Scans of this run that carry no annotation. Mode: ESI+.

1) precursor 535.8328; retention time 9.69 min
199.823[27] 213.788[22] 245.790[26] 275.799[43] 281.290[27] 282.276[86] 283.281[40] 291.801[26] 317.797[24] 318.797[86] 363.793[90] 379.788[24] 408.781[80] 408.827[23] 453.776[31] 471.802[100] 487.809[39] 489.796[27] 489.839[28] 494.812[23] 510.828[24] 512.815[43]

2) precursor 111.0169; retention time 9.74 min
88.005[100] 101.029[15] 111.018[78]

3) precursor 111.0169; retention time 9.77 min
91.008[86] 111.019[100]

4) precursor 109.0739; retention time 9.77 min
78.456[3] 109.074[100]

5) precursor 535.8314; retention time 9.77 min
177.108[14] 246.803[16] 273.794[13] 274.808[28] 282.275[20] 283.286[13] 289.787[14] 299.306[14] 305.801[12] 318.790[24] 319.798[18] 351.264[12] 363.786[51] 366.795[14] 381.804[23] 408.783[18] 453.786[24] 471.793[33] 489.805[100] 490.808[30] 507.820[14] 512.821[30]

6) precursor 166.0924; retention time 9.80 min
110.096[40] 119.954[19] 122.073[24] 124.086[44] 126.062[31] 166.095[100]

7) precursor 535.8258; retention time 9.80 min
176.110[18] 229.118[17] 245.799[18] 273.764[15] 273.793[26] 274.801[26] 282.277[46] 304.804[15] 318.794[65] 319.793[20] 363.787[100] 365.174[15] 381.803[20] 397.788[30] 408.788[37] 426.795[53] 453.798[20] 471.796[47] 474.897[15] 489.805[58] 490.819[19] 512.814[15]

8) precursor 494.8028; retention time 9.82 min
181.027[31] 197.150[27] 201.806[45] 215.788[31] 226.219[28] 238.997[27] 251.152[53] 252.811[27] 256.798[29] 273.790[61] 274.811[47] 316.794[39] 318.789[55] 325.022[32] 379.808[31] 382.222[32] 410.784[29] 431.976[28] 453.812[59] 471.794[47] 489.805[100] 490.799[38]

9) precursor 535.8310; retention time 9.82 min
174.869[23] 217.800[24] 244.810[21] 245.222[21] 273.791[40] 275.806[26] 281.292[39] 282.280[66] 289.785[22] 307.799[38] 318.791[91] 336.803[20] 363.793[36] 365.814[20] 381.801[40] 408.791[52] 410.805[25] 469.798[43] 471.797[100] 489.810[72] 490.806[30] 512.802[34]

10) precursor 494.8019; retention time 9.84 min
80.947[27] 123.049[23] 255.253[27] 262.854[26] 273.784[24] 285.901[23] 288.102[24] 309.804[24] 318.787[38] 319.800[42] 330.168[25] 343.821[44] 363.790[32] 363.830[23] 383.801[24] 453.783[53] 465.780[29] 471.796[78] 475.398[27] 487.811[53] 489.802[100] 489.855[24]

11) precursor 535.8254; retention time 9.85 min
237.218[34] 246.803[24] 273.795[36] 274.800[35] 281.293[24] 282.280[40] 287.790[27] 289.788[21] 290.791[30] 291.806[20] 318.790[100] 363.787[29] 381.795[26] 408.784[40] 426.795[35] 451.787[34] 453.792[24] 454.774[20] 465.776[23] 471.792[77] 487.805[22] 489.805[89]

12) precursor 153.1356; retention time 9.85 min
110.070[51] 111.076[25] 135.928[15] 153.137[100]

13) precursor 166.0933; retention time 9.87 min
124.087[26] 166.096[100]

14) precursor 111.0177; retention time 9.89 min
110.071[100] 111.048[20] 111.066[42] 111.091[14]

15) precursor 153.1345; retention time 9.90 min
94.062[4] 135.066[5] 135.931[5] 153.136[100]

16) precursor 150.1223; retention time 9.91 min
149.077[20] 149.105[21] 150.066[13] 150.098[77] 150.124[100]

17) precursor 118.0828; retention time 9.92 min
117.059[9] 117.403[4] 118.084[100]

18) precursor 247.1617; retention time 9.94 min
119.085[4] 124.084[100] 124.877[3] 125.087[12] 137.100[4] 148.079[10] 164.978[7] 165.113[7] 166.113[9] 188.100[4] 189.110[10] 190.116[3] 204.111[4] 205.109[6] 207.141[3] 247.161[28]

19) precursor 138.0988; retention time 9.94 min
137.108[25] 137.131[6] 138.100[100] 138.166[4]

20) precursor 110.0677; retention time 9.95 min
88.005[8] 90.939[2] 100.011[8] 110.070[100]

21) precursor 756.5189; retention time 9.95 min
96.076[7] 226.942[4] 244.896[4] 255.145[5] 278.893[5] 304.794[5] 315.853[5] 317.896[3] 332.806[5] 347.867[4] 362.922[11] 418.838[4] 449.023[4] 488.877[5] 499.678[4] 552.838[5] 699.786[3] 707.602[4] 739.203[5] 742.747[5] 749.507[3] 756.524[100]

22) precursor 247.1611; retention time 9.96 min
124.085[100] 125.087[14] 125.129[10] 137.966[8] 147.089[5] 155.979[13] 162.068[10] 165.124[9] 178.979[9] 188.112[13] 189.109[7] 206.928[11] 208.135[5] 218.899[6] 223.001[5] 226.954[11] 229.852[7] 230.136[7] 231.152[6] 247.162[67]

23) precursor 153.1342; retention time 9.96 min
100.944[9] 107.957[13] 108.959[11] 115.959[10] 125.961[9] 129.015[10] 130.055[14] 142.951[9] 144.982[8] 153.137[100]

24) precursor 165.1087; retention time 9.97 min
84.959[64] 96.967[63] 99.963[67] 100.954[50] 102.969[46] 106.025[52] 107.055[56] 125.070[86] 125.984[78] 127.981[71] 128.959[75] 141.978[53] 142.960[73] 144.987[98] 145.959[58] 148.065[57] 155.973[100] 157.973[84] 159.966[55] 162.007[62]

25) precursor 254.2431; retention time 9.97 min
111.111[25] 115.966[64] 117.955[22] 125.128[23] 137.970[28] 138.967[38] 139.982[42] 140.918[23] 143.983[27] 170.148[34] 172.861[31] 182.908[27] 195.204[37] 200.955[29] 211.895[25] 212.234[100] 213.235[40] 213.888[22] 213.938[22] 247.917[20] 247.967[34] 250.942[31]

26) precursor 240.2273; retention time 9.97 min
83.080[20] 97.104[23] 115.861[16] 157.885[19] 159.963[15] 164.876[8] 168.889[12] 176.983[12] 178.989[16] 186.892[16] 198.219[88] 199.976[22] 204.918[15] 207.130[20] 216.950[18] 225.880[17] 228.859[15] 236.872[11] 240.230[100]

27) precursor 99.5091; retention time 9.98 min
77.996[8] 78.998[35] 87.001[9] 88.000[55] 88.999[11] 93.001[14] 97.009[100]

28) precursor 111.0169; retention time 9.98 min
78.995[3] 79.992[2] 87.001[27] 88.001[14] 88.020[3] 88.999[4] 90.006[12] 91.004[8] 96.008[6] 97.008[18] 98.005[5] 98.959[6] 99.011[32] 99.950[3] 100.013[20] 101.009[8] 101.966[2] 109.017[9] 111.018[100]

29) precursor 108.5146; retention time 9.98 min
86.005[10] 87.002[100] 90.949[15] 96.017[16] 96.998[18] 98.006[17] 99.945[26]

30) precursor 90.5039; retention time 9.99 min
77.999[74] 78.090[5] 78.995[26] 79.009[15] 82.012[26] 82.995[19] 87.003[100] 88.002[62] 88.999[20]

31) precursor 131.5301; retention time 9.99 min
84.967[20] 87.004[21] 90.898[23] 91.005[8] 108.912[40] 108.955[18] 109.019[35] 110.018[19] 111.018[100] 113.963[65] 115.963[18] 120.009[31] 120.020[27] 121.970[37] 125.954[19] 126.965[19]

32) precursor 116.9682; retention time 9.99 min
88.904[12] 105.944[70] 108.959[47] 109.968[45] 113.960[53] 116.969[100]

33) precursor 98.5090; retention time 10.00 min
77.994[35] 81.932[4] 82.997[22] 87.002[100] 90.004[16] 90.944[21] 91.078[6] 91.949[5] 95.947[9] 96.009[59] 97.007[39]

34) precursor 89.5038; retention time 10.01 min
77.997[13] 78.999[5] 81.933[5] 82.995[20] 83.997[6] 86.003[5] 87.002[100] 88.004[6]

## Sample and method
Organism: Homo sapiens
Mass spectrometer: maXis
Preparation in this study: Skin swab extracts analysed by LC-MS/MS on a maXis qTOF instrument.
Material: skin swab extract
Study: skin swabs
Keywords: skin swabs, lesions
Accession: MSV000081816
